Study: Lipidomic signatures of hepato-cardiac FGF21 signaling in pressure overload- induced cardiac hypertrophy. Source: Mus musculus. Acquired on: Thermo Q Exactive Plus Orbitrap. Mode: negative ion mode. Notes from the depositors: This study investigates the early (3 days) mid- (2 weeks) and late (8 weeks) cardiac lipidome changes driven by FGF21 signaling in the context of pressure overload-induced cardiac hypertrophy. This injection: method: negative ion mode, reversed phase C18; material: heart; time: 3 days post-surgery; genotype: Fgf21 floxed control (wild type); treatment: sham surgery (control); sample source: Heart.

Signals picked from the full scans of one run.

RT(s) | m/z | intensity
874 | 242.1760 | 7.5e4
874 | 197.8558 | 7.0e4
874 | 173.0808 | 6.8e4
874 | 183.8550 | 6.7e4
874 | 210.9160 | 6.5e4
874 | 379.2695 | 6.5e4
874 | 157.8997 | 6.4e4
876 | 220.8868 | 2.7e5
876 | 1054.7862 | 2.3e5
876 | 219.8747 | 2.1e5
876 | 221.8292 | 1.9e5
876 | 283.7818 | 1.1e5
876 | 848.6764 | 9.4e4
876 | 243.9135 | 8.1e4
877 | 247.8923 | 7.0e4
878 | 245.0042 | 7.1e4
879 | 786.6397 | 1.3e5
879 | 212.9973 | 6.9e4
880 | 200.9392 | 1.0e5
880 | 218.9880 | 1.3e5
882 | 202.9388 | 1.9e5
882 | 763.6046 | 1.3e5
882 | 212.9972 | 7.2e4
882 | 1004.7711 | 7.0e4
883 | 222.8839 | 2.3e5
883 | 887.7239 | 1.9e5
884 | 779.5994 | 2.5e5
884 | 314.8661 | 1.1e5
884 | 890.6871 | 1.0e5
885 | 682.6364 | 1.7e5
885 | 916.7031 | 1.3e5
886 | 652.6261 | 8.7e4
887 | 720.6524 | 1.4e5
887 | 1467.9345 | 1.3e5
887 | 245.0041 | 7.4e4
887 | 212.9970 | 6.8e4
888 | 1012.7752 | 1.6e5
889 | 762.6236 | 2.0e5
889 | 473.2830 | 1.3e5
889 | 806.6189 | 1.1e5
889 | 513.0192 | 7.0e4
889 | 648.6229 | 2.1e5
889 | 648.6331 | 1.3e5
889 | 485.0245 | 6.6e4
890 | 609.5582 | 1.4e5
890 | 218.9880 | 1.2e5
890 | 746.4722 | 9.4e4
890 | 1028.7699 | 8.8e4
890 | 985.7492 | 8.4e4
890 | 747.6310 | 7.6e4
890 | 1038.7890 | 7.5e4
891 | 581.5271 | 1.3e5
891 | 682.6366 | 1.1e5
893 | 481.3329 | 7.8e4
894 | 720.6524 | 1.0e5
895 | 1011.7654 | 8.2e4
896 | 234.8196 | 8.9e4
897 | 1156.7278 | 9.6e4
897 | 1393.9187 | 9.3e4
898 | 1056.8018 | 2.1e5
898 | 222.8838 | 1.7e5
899 | 220.8867 | 2.8e5
899 | 1467.9319 | 1.3e5
899 | 793.6150 | 1.1e5
899 | 759.4798 | 9.3e4
899 | 734.4715 | 8.5e4
901 | 722.4717 | 2.2e5
905 | 879.4592 | 9.0e4
906 | 232.9617 | 9.5e4
906 | 779.5813 | 2.7e5
906 | 1433.9495 | 1.0e5
906 | 892.7413 | 7.7e4
907 | 772.4872 | 1.6e5
907 | 696.6521 | 1.2e5
908 | 273.0169 | 8.6e4
909 | 201.8581 | 1.1e5
909 | 918.7572 | 7.7e4
910 | 473.2828 | 1.5e5
910 | 258.9008 | 1.3e5
910 | 226.9943 | 7.9e4
910 | 723.4981 | 6.3e4
911 | 735.4797 | 2.8e5
911 | 1475.9772 | 1.5e5
911 | 1483.9651 | 1.3e5
911 | 1040.8055 | 8.5e4
911 | 212.9101 | 6.4e4
912 | 710.4715 | 1.8e5
914 | 1013.7794 | 1.1e5
914 | 1476.4218 | 1.5e5
914 | 1478.4280 | 9.7e4
915 | 1119.7099 | 1.0e5
915 | 549.0168 | 7.5e4
915 | 362.1215 | 7.1e4
916 | 695.4662 | 1.0e5
916 | 1477.9267 | 9.4e4
917 | 849.4693 | 6.3e4
917 | 232.9616 | 2.5e5
918 | 1156.3313 | 7.9e4
920 | 722.6675 | 2.8e5
920 | 1409.9500 | 1.1e5
921 | 1236.3565 | 8.6e4
922 | 761.4950 | 2.7e5
925 | 1461.9810 | 2.1e5
925 | 234.8195 | 9.1e4
926 | 258.9008 | 1.8e5
926 | 198.8635 | 6.6e4
926 | 389.0061 | 6.5e4
926 | 218.9880 | 9.6e4
926 | 186.9977 | 7.7e4
926 | 204.9885 | 6.9e4
926 | 465.0180 | 6.3e4
927 | 222.8838 | 1.8e5
927 | 212.9101 | 9.3e4
927 | 351.0092 | 7.1e4
927 | 371.0149 | 7.0e4
927 | 170.9863 | 6.6e4
928 | 201.8581 | 1.4e5
928 | 356.9995 | 6.3e4
928 | 332.9985 | 6.7e4
930 | 1481.9828 | 1.3e5
930 | 711.4794 | 9.8e4
930 | 1212.8630 | 9.1e4
931 | 1455.9663 | 2.2e5
931 | 1478.4388 | 1.0e5
931 | 1199.8553 | 1.0e5
932 | 1482.9859 | 1.3e5
932 | 920.7720 | 8.5e4
933 | 711.9812 | 1.2e5
934 | 569.0238 | 6.6e4
935 | 232.9617 | 1.7e5
935 | 831.4590 | 1.7e5
935 | 833.4753 | 1.5e5
935 | 946.7877 | 1.4e5
936 | 846.7559 | 7.0e4
938 | 1187.8555 | 8.9e4
938 | 1411.9659 | 7.7e4
938 | 1201.3628 | 7.3e4
940 | 1437.9815 | 2.1e5
940 | 762.5030 | 9.7e4
940 | 1198.8795 | 1.7e5
941 | 1224.8944 | 9.0e4
941 | 862.6850 | 9.0e4
945 | 1407.9711 | 1.8e5
945 | 258.9008 | 1.4e5
945 | 1433.9860 | 1.4e5
945 | 201.8581 | 1.0e5
945 | 212.9101 | 1.2e5
947 | 1457.9842 | 2.2e5
948 | 1399.9647 | 2.1e5
948 | 712.4875 | 9.9e4
950 | 1480.4558 | 6.3e4
951 | 1201.8709 | 7.6e4
951 | 1215.3811 | 9.9e4
953 | 833.4752 | 6.6e4
954 | 1487.0142 | 6.7e4
954 | 1440.9999 | 9.3e4
956 | 751.5107 | 1.3e5
956 | 1164.8626 | 1.2e5
956 | 747.4802 | 7.3e4
956 | 741.4983 | 7.0e4
956 | 751.0052 | 6.2e4
956 | 724.4872 | 2.4e5
956 | 1100.8279 | 1.1e5
956 | 737.4956 | 9.4e4
956 | 1177.8689 | 9.0e4
957 | 948.8038 | 1.2e5
957 | 1439.9977 | 1.1e5
957 | 763.5111 | 9.4e4
957 | 1442.0032 | 6.6e4
958 | 216.8532 | 8.0e4
958 | 160.8915 | 7.0e4
958 | 750.5030 | 6.7e4
959 | 1466.0124 | 2.5e5
959 | 723.4801 | 2.1e5
959 | 1203.3811 | 1.0e5
959 | 1176.8626 | 8.6e4
959 | 1189.8712 | 1.1e5
960 | 163.8391 | 2.8e5
960 | 165.8362 | 2.5e5
960 | 161.9124 | 1.6e5
960 | 974.8195 | 1.2e5
960 | 170.8321 | 1.1e5
960 | 245.8947 | 1.0e5
960 | 259.9011 | 9.6e4
960 | 189.8605 | 8.9e4
960 | 168.8351 | 8.7e4
960 | 202.8564 | 8.2e4
961 | 243.8992 | 2.9e5
961 | 190.8583 | 1.8e5
961 | 219.8323 | 1.6e5
961 | 216.8797 | 1.4e5
961 | 192.8554 | 1.2e5
961 | 172.8291 | 8.5e4
961 | 167.8332 | 7.8e4
961 | 217.8777 | 6.7e4
961 | 1226.9103 | 2.6e5
961 | 1409.9868 | 8.6e4
961 | 215.8453 | 7.3e4
962 | 218.9880 | 1.1e5
964 | 200.1185 | 7.6e4
965 | 391.0020 | 6.9e4
965 | 1436.0021 | 2.2e5
968 | 1486.0171 | 2.0e5
968 | 1457.0224 | 1.8e5
969 | 1178.8784 | 7.3e4
970 | 297.1533 | 2.3e5
970 | 182.8606 | 7.6e4
970 | 311.1638 | 7.3e4
971 | 174.8598 | 1.2e5
971 | 265.1481 | 9.4e4
971 | 325.1808 | 8.6e4
971 | 179.8591 | 7.3e4
972 | 156.9798 | 2.2e5
972 | 180.8585 | 1.9e5
972 | 752.5183 | 1.6e5
972 | 194.9049 | 1.5e5
972 | 713.4953 | 1.5e5
972 | 178.8577 | 1.5e5
972 | 177.8589 | 1.2e5
972 | 742.5058 | 9.1e4
972 | 240.8706 | 8.2e4
972 | 529.0307 | 6.5e4
973 | 726.5033 | 2.9e5
973 | 161.8883 | 8.2e4
973 | 537.0176 | 6.3e4
974 | 164.8879 | 1.1e5
974 | 747.9820 | 1.1e5
974 | 164.8367 | 9.0e4
974 | 162.8872 | 9.0e4
974 | 158.8894 | 6.4e4
975 | 164.8383 | 2.5e5
975 | 723.9817 | 2.2e5
975 | 206.9417 | 1.8e5
975 | 341.8580 | 1.8e5
975 | 183.8969 | 1.5e5
975 | 738.5032 | 1.3e5
975 | 194.9234 | 9.8e4
975 | 243.1601 | 9.7e4
975 | 169.8303 | 8.7e4
975 | 177.9020 | 8.5e4
975 | 737.4950 | 7.9e4
975 | 353.0245 | 6.4e4
975 | 231.0871 | 6.2e4
976 | 162.8413 | 2.6e5
976 | 187.0966 | 2.2e5
976 | 342.8557 | 2.1e5
976 | 725.9970 | 1.7e5
976 | 173.8680 | 1.6e5
976 | 162.8922 | 1.4e5
976 | 275.1657 | 1.4e5
976 | 340.8600 | 1.3e5
976 | 175.8651 | 1.1e5
976 | 196.9006 | 1.1e5
976 | 159.8927 | 1.1e5
976 | 166.8338 | 9.9e4
976 | 190.8874 | 9.7e4
976 | 156.8936 | 8.6e4
976 | 166.8353 | 8.5e4
976 | 331.8294 | 7.6e4
976 | 415.0216 | 7.4e4
976 | 505.0114 | 6.3e4
977 | 159.0651 | 1.1e5
977 | 747.4802 | 1.1e5
977 | 197.9623 | 1.1e5
977 | 173.0444 | 1.1e5
977 | 176.8249 | 6.4e4
978 | 723.4796 | 2.5e5
978 | 261.9143 | 1.1e5
978 | 245.1029 | 9.4e4
978 | 156.8970 | 7.5e4
978 | 185.8940 | 6.4e4
978 | 601.0303 | 6.4e4
978 | 172.8308 | 1.8e5
978 | 202.8623 | 6.7e4
980 | 701.4956 | 1.6e5
980 | 198.8963 | 8.6e4
980 | 383.0156 | 7.3e4
980 | 976.8354 | 2.8e5
980 | 723.4982 | 9.3e4
980 | 182.8556 | 6.8e4
981 | 1425.9796 | 8.5e4
981 | 185.9102 | 8.3e4
981 | 1438.0177 | 9.0e4
983 | 214.9931 | 6.6e4
983 | 1430.0124 | 2.6e5
985 | 1432.0197 | 1.1e5
986 | 207.1383 | 9.5e4
987 | 1483.0463 | 9.1e4
988 | 183.9256 | 6.3e4
990 | 1456.0268 | 1.5e5
990 | 294.9506 | 6.2e4
990 | 217.9004 | 1.9e5
990 | 222.8403 | 8.8e4
990 | 224.8810 | 7.9e4
990 | 289.8439 | 7.3e4
991 | 673.4821 | 1.1e5
991 | 268.8757 | 7.0e4
991 | 447.0277 | 6.5e4
992 | 341.8579 | 2.6e5
992 | 193.8528 | 1.9e5
992 | 261.9143 | 1.8e5
992 | 244.9531 | 1.2e5
992 | 162.8872 | 9.6e4
992 | 753.5265 | 9.5e4
992 | 253.1445 | 7.0e4
992 | 240.8706 | 7.0e4
992 | 615.0461 | 6.4e4
992 | 727.5108 | 6.4e4
994 | 174.8279 | 2.5e5
994 | 723.4797 | 1.9e5
994 | 174.8261 | 1.5e5
994 | 245.1029 | 1.1e5
994 | 323.0139 | 1.0e5
994 | 747.4798 | 9.6e4
994 | 166.8338 | 9.2e4
994 | 162.9126 | 8.6e4
994 | 748.4847 | 8.0e4
994 | 183.9333 | 7.0e4
994 | 740.5183 | 6.6e4
994 | 162.8412 | 2.7e5
994 | 162.8922 | 1.4e5
994 | 164.8879 | 1.0e5
994 | 160.8915 | 1.0e5
994 | 405.2683 | 8.9e4
994 | 161.8928 | 8.4e4
994 | 201.0759 | 8.1e4
994 | 196.9006 | 7.6e4
994 | 158.8893 | 6.9e4
994 | 275.1504 | 6.5e4
994 | 199.0967 | 6.4e4
994 | 217.1076 | 6.3e4
995 | 175.8650 | 2.6e5
995 | 164.8383 | 2.5e5
995 | 275.1656 | 1.9e5
995 | 173.0808 | 1.9e5
995 | 156.8970 | 1.8e5
995 | 332.8272 | 1.5e5
995 | 215.0918 | 1.5e5
995 | 180.9720 | 1.4e5
995 | 173.0444 | 1.4e5
995 | 159.0650 | 1.3e5
995 | 169.8303 | 1.3e5
995 | 235.8197 | 1.3e5
995 | 343.8532 | 1.2e5
995 | 243.1600 | 1.2e5
995 | 322.7981 | 1.1e5
995 | 200.8872 | 1.0e5
995 | 331.8294 | 1.0e5
995 | 164.8367 | 1.0e5
995 | 185.8940 | 1.0e5
995 | 230.0486 | 8.3e4
995 | 285.2075 | 8.2e4
995 | 324.7952 | 8.2e4
995 | 259.1188 | 8.1e4
995 | 329.1613 | 7.5e4
995 | 346.8788 | 7.4e4
995 | 431.2291 | 7.3e4
995 | 257.1031 | 7.0e4
995 | 209.9183 | 6.8e4
995 | 351.8681 | 6.5e4
995 | 231.0869 | 6.3e4
995 | 241.1080 | 6.2e4
996 | 187.0966 | 2.8e5
996 | 183.8969 | 2.6e5
996 | 236.8166 | 1.8e5
996 | 340.8600 | 1.7e5
996 | 201.1123 | 1.5e5
996 | 878.5924 | 7.3e4
996 | 231.1234 | 6.4e4
996 | 257.1395 | 6.3e4
996 | 174.9550 | 2.8e5
996 | 198.9409 | 2.6e5
996 | 342.8556 | 2.5e5
996 | 192.9279 | 2.1e5
996 | 724.4860 | 1.7e5
996 | 215.1282 | 1.0e5
996 | 209.0036 | 7.7e4
996 | 345.1560 | 6.6e4
997 | 251.8853 | 1.1e5
997 | 291.0076 | 9.2e4
997 | 229.1441 | 7.6e4
997 | 152.9957 | 6.6e4
997 | 189.0072 | 6.5e4
998 | 197.9623 | 2.8e5
998 | 259.0011 | 1.2e5
998 | 260.8991 | 9.3e4
998 | 747.9819 | 8.7e4
998 | 241.8563 | 8.6e4
998 | 351.0091 | 8.1e4
998 | 243.8535 | 7.3e4
998 | 287.9039 | 7.0e4
998 | 455.0141 | 7.0e4
998 | 433.0118 | 6.9e4
998 | 316.7632 | 6.9e4
998 | 248.9603 | 6.6e4
998 | 197.0023 | 6.5e4
998 | 397.8897 | 6.3e4
998 | 202.8563 | 2.7e5
998 | 215.8453 | 1.6e5
998 | 213.9103 | 1.5e5
